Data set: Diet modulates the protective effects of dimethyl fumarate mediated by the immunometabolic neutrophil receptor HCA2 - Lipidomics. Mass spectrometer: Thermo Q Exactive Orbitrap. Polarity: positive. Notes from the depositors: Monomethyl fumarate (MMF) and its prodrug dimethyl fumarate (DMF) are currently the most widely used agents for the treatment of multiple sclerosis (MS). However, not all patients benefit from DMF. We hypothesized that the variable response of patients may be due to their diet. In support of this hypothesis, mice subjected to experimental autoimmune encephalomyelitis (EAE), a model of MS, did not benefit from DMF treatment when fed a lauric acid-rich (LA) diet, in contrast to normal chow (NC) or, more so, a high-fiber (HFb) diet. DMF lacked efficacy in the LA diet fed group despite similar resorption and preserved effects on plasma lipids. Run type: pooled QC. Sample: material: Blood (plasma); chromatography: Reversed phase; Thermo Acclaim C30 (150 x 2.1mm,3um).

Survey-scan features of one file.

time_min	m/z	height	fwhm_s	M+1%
21.71	1008.8960	2.2e6	30	83
21.71	659.5978	1.7e6	25	-
21.71	663.4543	1.1e6	53	-
21.71	1081.9610	9.9e5	20	-
21.71	996.8937	7.7e5	11	-
21.75	695.6529	1.0e7	11	27
21.75	900.8016	8.5e6	11	63
21.75	849.7736	3.0e6	14	-
21.75	879.7421	2.6e6	14	76
21.75	926.8174	2.4e6	14	-
21.75	1010.9098	2.2e6	11	-
21.75	905.7584	1.9e6	14	-
21.75	822.7536	1.7e6	14	63
21.75	1155.0276	1.7e6	11	-
21.75	635.5978	1.6e6	23	-
21.75	1046.9707	1.5e6	20	-
21.75	966.8862	1.4e6	22	-
21.80	920.8636	9.2e6	14	59
21.80	946.8795	7.5e6	17	82
21.80	989.8500	3.4e6	14	-
21.80	1942.8019	2.5e6	23	-
21.80	884.8427	1.2e6	9	-
21.85	674.6711	8.3e6	11	-
21.85	972.8953	5.8e6	14	78
21.85	942.8855	3.8e6	20	76
21.85	1968.8190	3.3e6	12	-
21.85	894.8481	3.1e6	17	72
21.85	643.6007	2.1e6	31	-
21.85	832.8125	1.9e6	12	-
21.90	287.2729	6.8e6	11	-
21.90	566.5584	5.9e6	14	-
21.90	651.6073	5.3e6	22	63
21.90	737.6951	4.8e6	14	61
21.90	866.8436	3.0e6	8	-
21.90	869.7930	3.0e6	17	79
21.90	900.8444	1.3e6	17	-
21.90	873.8279	8.3e5	14	-
21.95	1306.2210	1.1e7	28	-
21.95	1955.8090	1.0e7	11	148
21.95	838.8218	9.2e6	11	-
21.95	993.9381	7.6e6	8	-
21.95	1299.2542	6.7e6	11	-
21.95	617.5863	6.5e6	11	45
21.95	895.8090	4.9e6	14	61
21.95	746.6809	4.0e6	11	43
21.95	921.8243	2.8e6	17	56
21.95	998.9116	1.7e6	20	-
21.95	846.8269	1.5e6	11	-
21.95	1157.0410	9.2e5	23	-
21.95	383.3322	5.8e5	130	-
21.99	383.3667	1.2e7	14	-
21.99	647.5738	6.7e6	11	46
21.99	682.6486	5.4e6	11	55
21.99	1929.7971	5.2e6	11	166
21.99	2574.3610	3.4e6	11	89
21.99	939.8349	2.8e6	14	79
21.99	1033.9671	1.8e6	11	-
21.99	1916.7912	1.1e6	23	-
21.99	1131.0263	9.2e5	17	-
21.99	967.8930	8.8e5	23	-
21.99	969.8480	7.1e5	11	-
22.04	1907.8117	6.0e6	8	-
22.04	1951.7809	5.9e6	8	-
22.04	1312.1906	5.6e6	14	94
22.04	1911.7610	5.4e6	8	71
22.04	1936.7676	5.1e6	8	143
22.04	1926.7687	4.3e6	8	-
22.04	965.8512	3.9e6	14	56
22.04	1963.7805	3.6e6	8	72
22.04	1012.9274	3.5e6	14	70
22.04	991.8673	3.3e6	11	-
22.04	1338.2043	2.5e6	11	111
22.04	687.6048	2.4e6	11	50
22.04	1315.2845	2.4e6	14	-
22.04	1290.2095	1.9e6	11	-
22.04	968.9002	1.7e6	17	60
22.04	656.6343	1.7e6	11	54
22.04	913.8214	1.6e6	8	-
22.04	1266.2012	1.4e6	20	-
22.04	579.5710	1.2e6	23	-
22.04	930.8863	8.8e5	8	-
22.04	663.6290	6.7e5	8	-
22.04	715.6224	5.3e5	14	-
22.09	1286.1772	4.7e6	11	93
22.09	645.6184	3.9e6	37	51
22.09	1195.1264	2.7e6	9	89
22.09	397.3828	2.7e6	11	-
22.09	834.8281	2.5e6	20	64
22.09	860.8444	2.3e6	14	63
22.09	1953.7989	1.5e6	23	-
22.09	904.8708	1.4e6	11	-
22.09	1978.8072	1.2e6	25	-
22.09	886.8608	1.2e6	9	-
22.09	907.7743	6.5e5	20	-
22.09	973.8557	6.0e5	20	-
22.09	1361.2771	5.9e5	14	-
22.09	719.5750	5.9e5	17	-
22.09	1991.8088	4.9e5	12	-
22.13	944.9023	8.6e6	14	63
22.13	948.8962	6.7e6	14	63
22.13	974.9121	4.9e6	14	71
22.13	922.8806	3.8e6	14	60
22.13	1000.9275	3.0e6	12	64
22.13	875.8458	1.5e6	11	-
22.13	808.8131	1.3e6	9	60
22.13	953.8501	1.2e6	20	61
22.13	979.8679	1.1e6	11	66
22.13	865.8005	1.1e6	12	-
22.13	882.7620	8.1e5	23	-
22.13	1322.1757	7.4e5	14	-
22.13	927.8333	7.3e5	14	-
22.13	928.8358	7.3e5	14	52
22.13	928.8801	5.9e5	11	-
22.18	897.8265	1.1e7	11	63
22.18	866.8559	8.4e6	12	60
22.18	923.8424	8.1e6	17	67
22.18	949.8573	4.0e6	14	69
22.18	879.8158	5.3e5	17	46
22.18	579.5366	5.1e5	12	-
22.18	944.8491	4.5e5	17	-
22.18	1346.1748	4.4e5	20	101
22.18	1321.1678	3.0e5	20	-
22.18	970.8660	2.9e5	14	-
22.18	1576.4560	2.6e5	12	119
22.18	338.3431	2.2e5	118	-
22.23	871.8112	7.6e6	12	59
22.23	621.6183	5.3e6	14	43
22.23	701.6220	1.7e6	12	56
22.23	1352.2168	1.3e6	37	107
22.23	848.8446	7.5e5	12	-
22.23	1040.9598	7.4e5	17	-
22.23	697.6703	6.6e5	14	-
22.23	874.8596	6.1e5	12	-
22.23	1369.2542	4.9e5	11	-
22.23	853.8013	4.8e5	12	-
22.23	1524.4238	3.8e5	12	-
22.23	2004.8271	3.8e5	17	113
22.23	1508.2912	2.2e5	11	-
22.27	988.9287	1.0e7	14	69
22.27	936.8977	6.1e6	14	64
22.27	695.5752	5.7e6	22	55
22.27	1014.9445	4.2e6	11	71
22.27	967.8688	3.5e6	11	-
22.27	1349.2820	3.4e6	11	103
22.27	1354.2379	3.2e6	11	95
22.27	993.8840	2.6e6	14	64
22.27	1979.8216	1.7e6	14	-
22.27	941.8537	1.5e6	14	63
22.27	2006.8490	1.3e6	11	-
22.27	2008.8611	1.2e6	9	50
22.27	1019.8999	1.1e6	14	66
22.27	633.6178	5.0e5	11	-
22.27	1351.2064	4.4e5	17	-
22.27	822.8286	4.1e5	11	-
22.33	1980.8366	1.1e7	11	142
22.33	670.6511	5.0e6	11	49
22.33	1306.2440	4.6e6	9	-
22.33	675.6063	3.1e6	11	55
22.33	1343.2390	1.8e6	17	90
22.33	1348.1920	1.6e6	17	105
22.33	1974.8806	1.1e6	11	-
22.33	906.8877	9.9e5	11	71
22.33	1954.8062	9.6e5	23	-
22.33	607.6035	8.5e5	11	45
22.33	1948.8586	8.5e5	20	-
22.33	932.9035	7.7e5	11	63
22.33	911.8423	6.6e5	11	-
22.33	996.9341	4.9e5	20	64
22.33	2001.7996	4.8e5	11	78
22.33	958.9187	4.0e5	11	79
22.33	716.6348	3.9e5	20	-
22.33	905.8369	3.4e5	28	-
22.37	1263.1912	5.9e6	11	100
22.37	976.9291	3.0e6	13	66
22.37	950.9138	1.7e6	13	57
22.37	1002.9448	1.5e6	13	78
22.37	673.6512	1.3e6	13	46
22.37	862.8612	1.2e6	11	60
22.37	888.8772	7.2e5	11	61
22.37	1028.9610	6.5e5	13	79
22.37	1268.1460	6.3e5	10	110
22.37	867.8174	6.1e5	13	52
22.37	885.8266	5.6e5	11	-
22.37	920.8489	4.5e5	28	-
22.37	929.8902	4.2e5	16	-
22.37	1994.8489	3.9e5	20	141
22.37	998.9492	3.9e5	15	64
22.37	635.6350	3.6e5	11	-
22.37	893.8326	3.1e5	13	90
22.37	1339.2918	2.7e5	10	-
22.37	1001.8888	2.3e5	16	70
22.42	946.9200	4.8e6	17	69
22.42	647.6361	3.8e6	12	48
22.42	951.8756	2.7e6	14	68
22.42	972.9354	1.8e6	17	66
22.42	981.8851	7.2e5	13	68
22.42	1212.9966	6.9e5	9	86
22.42	955.8694	4.4e5	15	76
22.42	1007.9015	4.3e5	15	67
22.42	841.8008	3.6e5	9	-
